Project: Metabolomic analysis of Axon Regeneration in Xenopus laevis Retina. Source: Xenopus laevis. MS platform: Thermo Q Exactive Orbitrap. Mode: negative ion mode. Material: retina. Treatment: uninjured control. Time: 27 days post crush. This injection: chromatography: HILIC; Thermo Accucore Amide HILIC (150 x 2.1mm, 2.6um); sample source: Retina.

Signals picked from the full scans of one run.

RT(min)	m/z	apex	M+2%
4.53	221.852	1.8e4	-
4.53	219.855	1.6e4	-
4.53	248.961	1.5e4	-
4.53	176.042	1.4e4	-
4.53	316.948	9.0e3	-
4.53	184.074	7.1e3	-
4.53	223.849	5.0e3	-
4.53	170.943	4.6e3	-
4.53	238.932	3.8e3	-
4.53	306.919	3.2e3	-
4.53	129.975	3.2e3	-
4.53	186.071	2.8e3	-
4.53	258.819	2.6e3	-
4.53	253.827	2.6e3	-
4.53	150.041	2.6e3	-
4.53	127.000	2.0e3	-
4.53	125.872	1.9e3	-
4.55	497.727	2.7e3	-
4.55	87.716	1.8e3	-
4.57	148.949	1.8e3	-
4.60	158.846	3.4e4	-
4.60	132.867	3.3e4	-
4.60	163.839	2.0e4	-
4.60	158.990	1.7e4	-
4.60	259.816	1.6e4	-
4.60	190.928	1.4e4	-
4.60	92.006	9.6e3	-
4.60	194.103	7.1e3	-
4.60	102.956	6.8e3	-
4.60	187.860	6.5e3	-
4.60	164.926	6.0e3	-
4.60	113.988	5.2e3	-
4.60	94.924	4.2e3	-
4.60	189.857	4.0e3	-
4.60	256.822	3.6e3	-
4.60	118.930	2.7e3	-
4.60	264.935	2.4e3	-
4.60	124.990	2.4e3	-
4.60	178.977	1.9e3	-
4.60	126.935	1.6e3	-
4.60	150.886	1.5e3	-
4.62	92.927	8.7e3	-
4.62	96.959	3.0e3	-
4.65	87.717	2.3e3	-
4.65	789.458	1.9e3	-
4.65	135.912	1.7e3	-
4.77	180.972	1.8e4	-
4.77	259.816	1.1e4	-
4.77	105.018	5.4e3	-
4.77	253.827	2.3e3	-
4.77	96.921	1.8e3	-
4.77	87.718	1.8e3	-
4.77	186.071	1.6e3	-
4.79	193.815	2.2e4	-
4.79	82.953	1.2e4	-
4.79	169.873	1.2e4	-
4.79	174.955	1.0e4	-
4.79	174.045	7.2e3	-
4.79	80.973	3.9e3	-
4.79	68.994	3.8e3	-
4.79	96.959	2.7e3	-
4.79	211.830	2.5e3	-
4.79	81.977	1.6e3	-
4.79	228.994	1.5e3	-
4.79	126.935	1.5e3	-
4.81	164.838	4.1e3	-
4.81	128.877	3.0e3	-
4.81	87.717	1.8e3	-
4.81	520.910	1.5e3	-
4.84	87.720	1.6e3	-
4.86	180.972	2.3e4	-
4.86	92.927	1.5e4	-
4.86	102.956	1.3e4	-
4.86	92.006	1.2e4	-
4.86	94.924	8.2e3	-
4.86	104.953	4.7e3	-
4.86	93.007	4.6e3	-
4.86	421.227	2.2e3	-
4.86	123.901	1.9e3	-
4.86	206.840	1.9e3	-
4.86	128.998	1.7e3	-
4.86	145.941	1.6e3	-
4.86	208.837	1.5e3	-
4.88	255.822	3.9e4	-
4.88	257.819	3.8e4	-
4.88	161.841	3.8e4	-
4.88	158.846	3.1e4	-
4.88	159.844	2.7e4	-
4.88	170.870	2.0e4	-
4.88	209.833	2.0e4	-
4.88	134.864	1.8e4	-
4.88	163.839	1.8e4	-
4.88	248.960	1.7e4	-
4.88	190.928	1.6e4	-
4.88	166.832	1.6e4	-
4.88	180.899	1.4e4	-
4.88	219.855	1.3e4	-
4.88	259.816	1.3e4	-
4.88	172.867	1.3e4	-
4.88	221.852	1.2e4	-
4.88	128.959	9.0e3	-
4.88	189.931	8.2e3	-
4.88	137.008	8.1e3	-
4.88	179.902	7.9e3	-
4.88	316.948	6.9e3	-
4.88	170.943	6.2e3	-
4.88	162.842	5.8e3	-
4.88	238.932	5.5e3	-
4.88	126.880	5.1e3	-
4.88	136.909	4.9e3	-
4.88	165.836	4.8e3	-
4.88	182.896	4.6e3	-
4.88	215.868	4.5e3	-
4.88	146.938	4.4e3	-
4.88	244.096	3.7e3	-
4.88	203.844	3.7e3	-
4.88	265.851	3.6e3	-
4.88	223.849	3.5e3	-
4.88	439.684	3.5e3	-
4.88	441.681	3.3e3	-
4.88	267.848	3.2e3	-
4.88	163.846	3.0e3	-
4.88	181.899	3.0e3	-
4.88	264.934	2.9e3	-
4.88	177.844	2.9e3	-
4.88	157.862	2.8e3	-
4.88	119.946	2.6e3	-
4.88	443.678	2.5e3	-
4.88	332.922	2.5e3	-
4.88	166.924	2.2e3	-
4.88	174.864	2.1e3	-
4.88	116.003	2.1e3	-
4.88	497.726	2.0e3	-
4.88	437.687	2.0e3	-
4.88	467.716	1.8e3	-
4.88	318.061	1.8e3	-
4.88	148.949	1.6e3	-
4.88	235.926	1.5e3	-
4.88	173.867	1.4e3	-
4.90	384.936	5.0e3	-
4.90	127.000	3.2e3	-
4.90	452.923	2.6e3	-
4.90	306.919	2.5e3	-
4.90	150.886	2.1e3	-
4.90	261.813	2.0e3	-
4.90	135.912	1.6e3	-
4.93	180.972	2.4e4	-
4.93	132.867	2.0e4	-
4.93	193.815	1.8e4	-
4.93	129.975	2.6e3	-
4.93	172.941	2.1e3	-
4.93	87.718	1.7e3	-
4.93	87.721	1.5e3	-
4.95	238.858	1.5e3	-
4.98	102.956	1.0e4	-
4.98	94.924	6.2e3	-
4.98	105.018	4.3e3	-
4.98	152.883	3.2e3	-
4.98	469.713	2.1e3	-
4.98	87.718	1.8e3	-
5.00	789.449	1.8e3	-
5.05	87.719	1.4e3	-
5.07	87.714	1.5e3	-
5.11	134.864	1.3e4	-
5.11	137.008	4.6e3	-
5.11	119.946	2.7e3	-
5.12	161.841	3.8e4	-
5.12	180.972	3.5e4	-
5.12	132.867	3.5e4	-
5.12	170.870	3.1e4	-
5.12	190.928	3.1e4	-
5.12	159.844	2.8e4	-
5.12	221.852	2.5e4	-
5.12	163.839	2.4e4	-
5.12	193.815	2.3e4	-
5.12	209.833	2.3e4	-
5.12	219.855	2.3e4	-
5.12	180.899	2.1e4	-
5.12	248.960	2.0e4	-
5.12	172.867	1.9e4	-
5.12	102.956	1.8e4	-
5.12	134.864	1.8e4	-
5.12	259.816	1.7e4	-
5.12	169.873	1.4e4	-
5.12	174.955	1.2e4	-
5.12	189.931	1.1e4	-
5.12	128.958	1.1e4	-
5.12	136.862	9.2e3	-
5.12	171.870	9.1e3	-
5.12	170.943	9.0e3	-
5.12	316.948	8.8e3	-
5.12	265.851	8.2e3	-
5.12	223.849	7.7e3	-
5.12	182.896	7.4e3	-
5.12	218.093	7.1e3	-
5.12	126.880	6.8e3	-
5.12	105.018	6.6e3	-
5.12	150.886	6.4e3	-
5.12	152.883	5.8e3	-
5.12	238.931	5.7e3	-
5.12	384.936	5.6e3	-
5.12	189.857	5.5e3	-
5.12	162.842	5.4e3	-
5.12	244.096	5.1e3	-
5.12	136.909	4.7e3	-
5.12	203.844	4.7e3	-
5.12	212.979	4.5e3	-
5.12	267.848	4.4e3	-
5.12	181.899	4.4e3	-
5.12	162.835	4.3e3	-
5.12	237.861	4.2e3	-
5.12	174.864	4.2e3	-
5.12	215.868	4.2e3	-
5.12	163.846	4.1e3	-
5.12	253.827	3.8e3	-
5.12	256.822	3.8e3	-
5.12	248.887	3.7e3	-
5.12	203.799	3.6e3	-
5.12	177.844	3.6e3	-
5.12	127.000	3.5e3	-
5.12	172.941	3.5e3	-
5.12	258.916	3.5e3	-
5.12	217.865	3.5e3	-
5.12	231.931	3.3e3	-
5.12	128.877	3.2e3	-
5.12	238.858	3.2e3	-
5.12	145.941	3.1e3	-
5.12	279.867	3.1e3	-
5.12	192.928	3.0e3	-
5.12	441.681	3.0e3	-
5.12	129.975	2.8e3	-
5.12	443.678	2.7e3	-
5.12	242.943	2.7e3	-
5.12	184.886	2.6e3	-
5.12	157.862	2.6e3	-
5.12	258.819	2.5e3	-
5.12	140.912	2.5e3	-
5.12	174.045	2.4e3	-
5.12	467.715	2.4e3	-
5.12	235.926	2.4e3	-
5.12	247.890	2.4e3	-
5.12	249.942	2.3e3	-
5.12	227.832	2.3e3	-
5.12	240.929	2.3e3	-
5.12	154.898	2.3e3	-
5.12	228.903	2.2e3	-
5.12	262.976	2.2e3	-
5.12	188.932	2.1e3	-
5.12	218.800	2.1e3	-
5.12	194.915	2.0e3	-
5.12	116.003	1.9e3	-
5.12	374.907	1.9e3	-
5.12	138.906	1.7e3	-
5.12	118.000	1.6e3	-
5.12	188.971	1.6e3	-
5.12	256.049	1.5e3	-
5.14	82.971	3.6e4	-
5.14	92.927	1.8e4	-
5.14	94.924	1.4e4	-
5.14	82.953	8.5e3	-
5.14	162.912	2.5e3	-
5.14	239.858	1.6e3	-
5.16	789.472	2.5e3	-
5.16	96.959	2.1e3	-
5.16	87.719	1.8e3	-
5.16	194.103	1.7e3	-
5.16	452.923	1.6e3	-
5.16	186.103	1.6e3	-
5.19	108.901	7.5e3	-
5.19	204.944	3.1e3	-
5.19	130.956	1.5e3	-
5.21	264.935	3.4e3	-
5.23	118.930	3.9e4	-
5.23	110.898	1.8e4	-
5.23	120.927	1.2e4	-
5.23	196.946	7.5e3	-
5.23	202.892	5.8e3	-
5.23	186.918	5.2e3	-
5.23	176.889	3.1e3	-
5.23	192.863	2.7e3	-
5.23	123.901	2.7e3	-
5.23	182.834	2.4e3	-
5.32	212.921	6.9e3	-
5.39	212.921	1.1e4	-
5.39	120.927	9.8e3	-
5.39	202.892	5.7e3	-
5.39	286.854	3.3e3	-
5.39	296.882	3.2e3	-
5.39	288.851	1.8e3	-
5.45	280.908	2.3e3	-
5.45	179.902	1.5e3	-
5.49	134.865	2.9e3	-
5.49	174.955	2.1e3	-
5.51	128.959	4.0e4	-
5.51	162.838	3.9e4	-
5.51	82.971	1.7e4	-
5.51	164.835	1.3e4	-
5.51	92.006	8.2e3	-
5.51	196.946	8.0e3	-
5.51	105.018	7.7e3	-
5.51	190.928	7.7e3	-
5.51	170.870	7.6e3	-
5.51	134.864	5.0e3	-
5.51	172.867	4.8e3	-
5.51	180.899	4.6e3	-
5.51	82.953	3.8e3	-
5.51	158.846	3.1e3	-
5.51	92.927	3.0e3	-
5.51	218.093	3.0e3	-
5.51	94.924	2.3e3	-
5.51	129.975	1.7e3	-
5.51	182.896	1.5e3	-
5.52	136.862	2.4e3	-
5.56	80.974	1.3e4	-
5.56	215.032	2.7e3	-
5.65	87.719	1.6e3	-
5.66	87.719	1.6e3	-
5.68	80.974	1.3e4	-
5.68	105.018	6.0e3	-
5.75	180.972	3.1e4	-
5.75	259.982	3.2e3	-
5.75	173.091	1.6e3	-
5.75	262.976	1.6e3	-
5.77	128.958	2.8e4	-
5.77	124.006	2.5e4	-
5.77	248.960	1.7e4	-
5.77	316.948	7.4e3	-
5.77	170.943	6.8e3	-
5.77	191.994	6.1e3	-
5.77	225.061	5.3e3	-
5.77	221.053	3.1e3	-
5.77	181.965	2.1e3	-
5.77	322.893	1.9e3	-
5.79	238.932	7.3e3	-
5.79	160.841	6.0e3	-
5.79	127.000	5.7e3	-
5.79	162.838	5.4e3	-
5.79	118.930	4.8e3	-
5.79	231.081	3.9e3	-
5.79	258.916	2.9e3	-
5.79	280.908	2.2e3	-
5.79	172.867	1.7e3	-
5.79	400.910	1.6e3	-
5.79	348.896	1.6e3	-
5.79	207.968	1.5e3	-
5.79	327.970	1.4e3	-
5.82	92.006	7.2e3	-
5.82	82.971	6.0e3	-
5.89	264.935	7.7e3	-
5.89	332.922	5.2e3	-
5.89	254.906	3.4e3	-
5.89	384.936	2.9e3	-
5.89	221.053	1.8e3	-
5.89	789.460	1.8e3	-
5.91	180.972	3.0e4	-
5.91	128.958	1.9e4	-
5.91	102.956	9.9e3	-
5.91	196.946	8.0e3	-
5.91	157.011	4.3e3	-
5.91	89.023	4.3e3	-
5.91	113.988	3.7e3	-
5.91	174.955	1.6e3	-
5.93	194.988	2.6e3	-
6.01	80.974	2.0e4	-
6.03	172.087	1.0e4	-
6.03	118.930	2.8e3	-
6.03	130.957	2.2e3	-
6.03	92.927	2.1e3	-
6.08	248.960	2.8e4	-
6.08	124.006	1.6e4	-
6.08	160.841	1.4e4	-
6.08	162.838	1.4e4	-
6.08	316.948	1.1e4	-
6.08	170.943	1.1e4	-
6.08	196.946	1.0e4	-
6.08	264.935	8.9e3	-
6.08	190.928	8.3e3	-
6.08	104.953	7.3e3	-
6.08	157.011	6.8e3	-
6.08	132.867	6.1e3	-
6.08	191.994	5.2e3	-
6.08	332.922	5.0e3	-
6.08	170.870	4.9e3	-
6.08	137.008	4.8e3	-
6.08	384.936	4.5e3	-
6.08	262.976	3.7e3	-
6.08	240.929	3.5e3	-
6.08	258.916	3.3e3	-
6.08	134.864	3.3e3	-
6.08	228.903	2.9e3	-
6.08	231.082	2.7e3	-
6.08	181.965	2.0e3	-
6.08	230.900	1.7e3	-
6.08	259.982	1.7e3	-
6.24	80.974	3.5e4	-
6.24	102.956	2.6e4	-
6.24	160.841	2.5e4	-
6.24	248.960	2.5e4	-
6.24	162.838	2.3e4	-
6.24	92.006	1.1e4	-
